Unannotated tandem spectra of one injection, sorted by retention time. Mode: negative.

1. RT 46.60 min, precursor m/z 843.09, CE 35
'382.2220','10'
'642.9855','27'
'720.6199','9'
'775.4063','32'
'784.5707','31'
'790.2313','9'
'797.6050','60'
'798.6509','6'
'799.3574','22'
'800.3204','21'
'821.5566','100'
'824.4194','7'
'834.0427','14'

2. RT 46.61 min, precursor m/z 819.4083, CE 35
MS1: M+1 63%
'348.2551','6'
'504.3069','3'
'578.8892','4'
'579.4996','100'
'660.5090','3'
'770.6188','5'
'775.4108','8'
'801.5744','20'
'810.5212','2'

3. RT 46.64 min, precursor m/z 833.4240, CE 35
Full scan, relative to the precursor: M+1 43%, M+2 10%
'371.2868','3'
'460.4459','3'
'478.3027','7'
'482.4114','100'
'589.4029','3'
'595.3900','6'
'613.4391','2'
'658.5502','7'
'702.5172','6'
'771.7299','6'
'815.5801','30'
'816.6077','4'

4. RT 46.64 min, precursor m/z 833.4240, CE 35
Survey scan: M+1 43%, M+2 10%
'354.3560','5'
'478.3538','13'
'479.4555','4'
'482.3485','100'
'483.4412','29'
'658.2492','8'
'659.6631','4'
'702.4645','13'
'771.4266','2'
'815.3876','31'
'816.4620','15'

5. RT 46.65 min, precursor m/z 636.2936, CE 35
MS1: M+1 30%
'209.2483','10'
'227.0701','6'
'331.3128','5'
'338.9528','3'
'374.2142','100'
'375.2679','58'
'392.3206','76'
'393.3173','21'
'618.7704','4'
'619.6097','9'

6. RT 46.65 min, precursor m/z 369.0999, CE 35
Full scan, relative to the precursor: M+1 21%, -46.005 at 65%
'323.2023','100'
'351.2265','2'

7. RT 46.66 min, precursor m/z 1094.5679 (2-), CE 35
'481.5408','8'
'751.8609','11'
'849.9875','16'
'857.2004','8'
'879.7528','74'
'886.8168','93'
'891.0057','8'
'895.3267','8'
'912.7843','9'
'921.7084','56'
'922.4891','10'
'932.4944','7'
'973.1409','8'
'986.8268','12'
'992.4780','8'
'1030.7457','16'
'1037.4216','41'
'1041.5205','6'
'1053.6846','18'
'1055.9009','23'
'1056.7019','6'
'1059.2893','10'
'1062.3413','100'
'1063.8890','27'
'1065.4276','8'
'1068.4800','23'
'1070.4242','64'
'1071.2264','86'
'1073.8890','62'
'1077.1293','74'
'1077.8638','98'
'1079.6604','64'
'1080.3503','40'
'1291.9889','11'
'1775.1046','9'
'1981.4059','78'

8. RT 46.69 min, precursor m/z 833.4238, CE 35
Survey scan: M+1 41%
'354.3696','3'
'478.4088','12'
'482.3442','100'
'500.3557','3'
'595.4255','7'
'658.5115','8'
'702.3160','9'
'704.5724','2'
'771.6957','4'
'815.4137','31'

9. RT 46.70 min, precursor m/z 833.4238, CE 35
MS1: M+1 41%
'371.2449','2'
'478.3526','11'
'479.3168','2'
'482.3438','100'
'483.3619','25'
'595.5710','4'
'658.4739','5'
'693.2659','3'
'702.3899','6'
'703.4740','3'
'771.6292','3'
'815.4651','29'
'816.5267','15'

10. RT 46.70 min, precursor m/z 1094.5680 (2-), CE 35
'826.0010','10'
'879.6486','60'
'880.5338','20'
'886.5771','31'
'887.1956','9'
'890.6342','9'
'915.3392','12'
'920.7020','21'
'921.7808','78'
'987.9631','18'
'1004.5387','12'
'1012.9355','17'
'1022.8206','12'
'1030.8906','10'
'1037.5911','18'
'1053.9653','11'
'1055.1737','12'
'1061.7867','42'
'1062.6716','38'
'1063.5405','60'
'1065.2966','26'
'1068.7579','19'
'1071.0238','82'
'1071.7362','22'
'1074.0587','19'
'1076.8616','34'
'1077.6365','80'
'1078.3230','17'
'1079.5625','80'
'1080.1968','100'
'1085.6387','16'
'1292.1345','9'
'1292.7837','10'
'1618.7871','9'
'1829.0480','9'
'1983.9202','10'

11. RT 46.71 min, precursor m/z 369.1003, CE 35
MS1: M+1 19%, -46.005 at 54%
'323.1230','100'
'350.7542','4'
'351.3860','4'

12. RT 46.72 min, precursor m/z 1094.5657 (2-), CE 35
'353.0443','4'
'466.4524','4'
'865.7277','4'
'875.1294','3'
'879.6273','21'
'880.7196','7'
'886.6283','13'
'915.4618','6'
'921.6725','17'
'987.7428','3'
'988.3956','8'
'999.8518','6'
'1021.5010','4'
'1037.2495','11'
'1041.1917','3'
'1049.6727','3'
'1054.6672','3'
'1056.1250','3'
'1059.2054','10'
'1062.0442','8'
'1065.7031','3'
'1068.0432','6'
'1070.7097','28'
'1073.7482','4'
'1077.1135','24'
'1077.8376','4'
'1078.5042','5'
'1079.6683','13'
'1199.7000','3'
'1273.4923','4'
'1291.4198','7'
'1473.0826','4'
'1662.8275','3'
'1773.8005','3'
'1947.9514','100'
'1952.5271','2'

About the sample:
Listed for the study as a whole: food metagenome, blank sample
Instrument: LTQ-FT (Thermo Fisher Scientific)
Sample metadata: organism: food metagenome; food: Liquid milk
Title: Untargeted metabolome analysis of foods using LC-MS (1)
